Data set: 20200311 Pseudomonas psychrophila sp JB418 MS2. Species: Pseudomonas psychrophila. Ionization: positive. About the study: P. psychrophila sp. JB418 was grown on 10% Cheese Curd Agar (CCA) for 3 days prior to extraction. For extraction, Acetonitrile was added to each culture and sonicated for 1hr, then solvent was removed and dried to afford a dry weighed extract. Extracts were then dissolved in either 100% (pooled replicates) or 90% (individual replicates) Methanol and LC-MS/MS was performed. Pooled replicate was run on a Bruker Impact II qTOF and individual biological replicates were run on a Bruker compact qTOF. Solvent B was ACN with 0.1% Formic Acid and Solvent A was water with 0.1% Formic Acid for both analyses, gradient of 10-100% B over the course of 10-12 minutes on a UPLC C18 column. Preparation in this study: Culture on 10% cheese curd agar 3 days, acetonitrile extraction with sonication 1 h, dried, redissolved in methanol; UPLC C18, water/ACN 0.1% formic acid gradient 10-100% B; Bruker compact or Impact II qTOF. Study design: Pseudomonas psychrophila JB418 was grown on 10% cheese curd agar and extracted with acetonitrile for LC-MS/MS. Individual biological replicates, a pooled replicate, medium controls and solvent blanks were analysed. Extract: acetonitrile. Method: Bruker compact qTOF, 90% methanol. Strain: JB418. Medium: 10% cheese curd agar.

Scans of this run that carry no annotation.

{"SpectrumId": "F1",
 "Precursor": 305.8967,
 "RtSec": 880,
 "peak_list": [[145.8758, 0.419], [146.8806, 0.181], [150.0317, 0.142], [162.8782, 0.275], [163.8839, 0.191], [172.8689, 0.343], [173.8698, 1.000], [174.8713, 0.218], [177.8677, 0.224], [177.9033, 0.177], [180.8843, 0.166], [189.8766, 0.181], [190.8706, 0.253], [191.8806, 0.177], [200.8726, 0.458], [208.8819, 0.435], [222.8958, 0.158], [253.8749, 0.148]]}

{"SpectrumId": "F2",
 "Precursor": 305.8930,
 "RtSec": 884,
 "peak_list": [[145.8757, 0.558], [163.8861, 0.274], [172.8712, 0.391], [173.8678, 1.000], [177.8607, 0.545], [177.9138, 0.248], [179.8800, 0.680], [180.8854, 0.320], [181.8962, 0.243], [190.8740, 0.478], [191.8779, 0.731], [197.8918, 0.292], [198.8936, 0.258], [200.8956, 0.256], [205.8526, 0.256], [217.8572, 0.284], [235.8711, 0.378], [240.9084, 0.292]]}

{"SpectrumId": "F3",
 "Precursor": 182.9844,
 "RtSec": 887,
 "peak_list": [[145.9916, 1.000], [146.9739, 0.094], [147.9886, 0.070], [148.9972, 0.072], [149.9817, 0.050], [150.9680, 0.309], [154.9866, 0.048], [156.9500, 0.064], [158.9439, 0.080], [159.9686, 0.066], [160.0054, 0.110], [160.8868, 0.070], [170.9169, 0.094], [170.9835, 0.102]]}

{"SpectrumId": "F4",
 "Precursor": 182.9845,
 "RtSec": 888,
 "peak_list": [[144.8850, 0.071], [144.9818, 0.066], [145.9901, 1.000], [146.9972, 0.066], [150.9724, 0.094], [152.0007, 0.057], [153.8861, 0.047], [154.9833, 0.062], [156.9443, 0.125], [157.9502, 0.060], [158.9288, 0.062], [159.9851, 0.104], [161.9747, 0.053], [164.9748, 0.062], [165.0034, 0.050], [166.9686, 0.053], [168.9861, 0.107], [174.8843, 0.044]]}

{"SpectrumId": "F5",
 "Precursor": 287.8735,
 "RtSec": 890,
 "peak_list": [[156.8685, 0.317], [162.8810, 0.127], [171.8686, 0.126], [172.8630, 0.695], [174.8811, 0.103], [180.8917, 0.136], [188.8706, 0.115], [189.8763, 0.146], [190.8722, 1.000], [200.8683, 0.314], [201.8610, 0.249], [204.8840, 0.183], [208.8826, 0.655], [218.8756, 0.124], [222.8951, 0.281], [226.8959, 0.235], [228.8715, 0.207], [240.9176, 0.165]]}

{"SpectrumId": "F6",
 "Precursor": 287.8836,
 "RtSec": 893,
 "peak_list": [[155.9721, 0.138], [156.8710, 0.274], [172.8640, 0.830], [180.8822, 0.179], [186.8742, 0.117], [188.8716, 0.156], [189.8752, 0.203], [190.8719, 1.000], [191.8697, 0.104], [200.8679, 0.380], [201.8664, 0.178], [204.8815, 0.175], [206.8867, 0.131], [208.8898, 0.409], [218.8680, 0.109], [224.9123, 0.133], [226.8917, 0.152], [228.8732, 0.118]]}

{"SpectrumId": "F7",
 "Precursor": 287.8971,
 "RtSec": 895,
 "peak_list": [[144.8633, 0.148], [155.8769, 0.155], [156.8724, 0.251], [171.8695, 0.204], [172.8635, 0.578], [174.9090, 0.135], [179.8779, 0.231], [180.8874, 0.200], [184.8811, 0.135], [190.8732, 1.000], [191.8721, 0.169], [206.8866, 0.133], [208.8816, 0.421], [217.8763, 0.149], [222.8945, 0.148], [226.8890, 0.271], [228.8739, 0.137], [240.9113, 0.399]]}

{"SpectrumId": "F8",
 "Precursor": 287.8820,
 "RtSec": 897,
 "peak_list": [[156.8709, 0.200], [157.8734, 0.149], [162.8762, 0.211], [172.8640, 0.469], [180.8867, 0.127], [188.8739, 0.237], [189.8726, 0.198], [190.8712, 1.000], [198.8708, 0.168], [199.8715, 0.114], [200.8681, 0.224], [201.8659, 0.150], [208.8818, 0.611], [222.9011, 0.162], [226.8956, 0.193], [228.8708, 0.114], [236.9191, 0.141], [240.9084, 0.242]]}

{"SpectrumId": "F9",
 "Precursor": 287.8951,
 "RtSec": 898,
 "peak_list": [[154.8722, 0.133], [155.8741, 0.126], [156.8681, 0.418], [162.8743, 0.277], [172.8644, 0.639], [180.8881, 0.245], [189.8769, 0.227], [190.8741, 1.000], [196.8864, 0.149], [200.8682, 0.610], [201.8651, 0.370], [208.8846, 0.530], [218.8751, 0.157], [222.8977, 0.200], [226.8904, 0.181], [228.8762, 0.130], [240.9053, 0.105], [265.7890, 0.105]]}

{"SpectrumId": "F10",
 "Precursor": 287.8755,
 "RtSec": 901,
 "peak_list": [[144.8753, 0.104], [156.8701, 0.312], [162.8808, 0.114], [171.8651, 0.132], [172.8730, 0.292], [179.8895, 0.143], [180.8848, 0.174], [190.8733, 1.000], [199.8682, 0.128], [200.8713, 0.341], [208.8847, 0.487], [218.8852, 0.137], [222.9009, 0.129], [226.8921, 0.179], [226.9233, 0.120], [228.8735, 0.131], [240.9097, 0.170], [254.9229, 0.117]]}

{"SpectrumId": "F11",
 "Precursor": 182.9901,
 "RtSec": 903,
 "peak_list": [[144.9194, 0.048], [145.9912, 1.000], [146.9730, 0.106], [146.9935, 0.048], [148.9760, 0.039], [149.9659, 0.055], [149.9822, 0.042], [150.9745, 0.158], [151.9699, 0.050], [152.9025, 0.041], [153.9930, 0.054], [154.9653, 0.041], [155.9653, 0.039], [158.0193, 0.045], [159.9649, 0.064], [162.0003, 0.072], [164.9786, 0.054], [168.9078, 0.041]]}

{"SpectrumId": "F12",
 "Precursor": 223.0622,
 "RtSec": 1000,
 "peak_list": [[145.9921, 0.259], [146.9820, 0.129], [151.0216, 0.240], [160.9196, 0.069], [162.9719, 0.083], [164.9835, 0.117], [169.0330, 0.097], [180.9792, 0.091], [189.0250, 0.121], [191.0022, 1.000], [191.9974, 0.196], [192.9985, 0.248], [196.9724, 0.104], [207.0334, 0.387], [208.0275, 0.069], [209.0094, 0.897], [210.0129, 0.193], [211.0058, 0.139]]}
